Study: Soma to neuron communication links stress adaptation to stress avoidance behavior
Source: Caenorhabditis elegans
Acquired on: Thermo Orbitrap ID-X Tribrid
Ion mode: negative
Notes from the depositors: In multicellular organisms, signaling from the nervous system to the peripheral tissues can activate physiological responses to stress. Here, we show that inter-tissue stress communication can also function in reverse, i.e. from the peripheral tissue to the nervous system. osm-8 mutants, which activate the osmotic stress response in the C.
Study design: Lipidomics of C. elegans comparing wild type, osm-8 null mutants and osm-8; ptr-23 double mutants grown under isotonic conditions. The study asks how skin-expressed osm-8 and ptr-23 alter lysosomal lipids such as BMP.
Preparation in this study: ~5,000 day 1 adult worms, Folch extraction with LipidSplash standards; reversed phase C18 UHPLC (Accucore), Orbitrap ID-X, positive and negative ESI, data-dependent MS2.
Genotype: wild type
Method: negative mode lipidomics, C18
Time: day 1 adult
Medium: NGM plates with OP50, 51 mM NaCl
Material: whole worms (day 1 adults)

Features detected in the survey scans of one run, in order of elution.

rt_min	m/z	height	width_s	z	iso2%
15.70	313.0783	2.5e5	6	-	-
15.70	716.5097	1.8e5	8	1	-
15.70	910.6527	1.2e5	8	-	-
15.73	967.6949	4.2e5	8	1	-
15.73	624.5568	3.5e5	8	1	-
15.73	802.5956	2.3e5	8	1	-
15.73	699.5201	8.6e4	6	-	-
15.73	314.0097	5.6e4	8	-	-
15.75	791.5548	1.1e5	8	-	-
15.75	403.1605	5.3e4	18	-	-
15.78	656.5845	4.4e5	5	1	-
15.78	819.6588	2.0e5	9	1	-
15.78	776.5588	1.6e5	8	1	-
15.78	1471.1274	8.0e4	8	-	-
15.78	295.2276	5.9e4	61	-	-
15.81	630.5229	2.5e5	9	1	23
15.81	830.5901	8.6e4	8	-	-
15.81	591.3381	6.8e4	20	-	-
15.83	826.5564	4.2e5	9	1	15
15.83	1444.1095	1.6e5	6	1	-
15.83	754.5290	1.5e5	6	1	-
15.83	1340.1067	1.2e5	6	1	-
15.83	778.5743	1.2e5	9	-	-
15.83	292.1916	8.9e4	59	-	-
15.83	397.2226	8.2e4	56	-	-
15.83	513.3063	7.9e4	24	-	-
15.83	807.5495	7.5e4	8	-	-
15.83	416.0214	7.0e4	21	-	-
15.83	559.3119	6.9e4	207	-	-
15.83	575.3432	5.8e4	52	-	-
15.83	358.1948	5.3e4	62	-	-
15.83	520.2840	5.1e4	14	-	-
15.83	507.2805	4.8e4	26	-	-
15.83	267.1599	4.7e4	15	-	-
15.86	1461.1088	3.7e5	6	-	-
15.86	796.5457	2.5e5	8	1	-
15.86	419.2281	2.5e5	624	-	-
15.86	702.5160	1.2e5	6	-	-
15.86	708.5387	1.0e5	6	-	-
15.86	373.2226	9.5e4	117	-	-
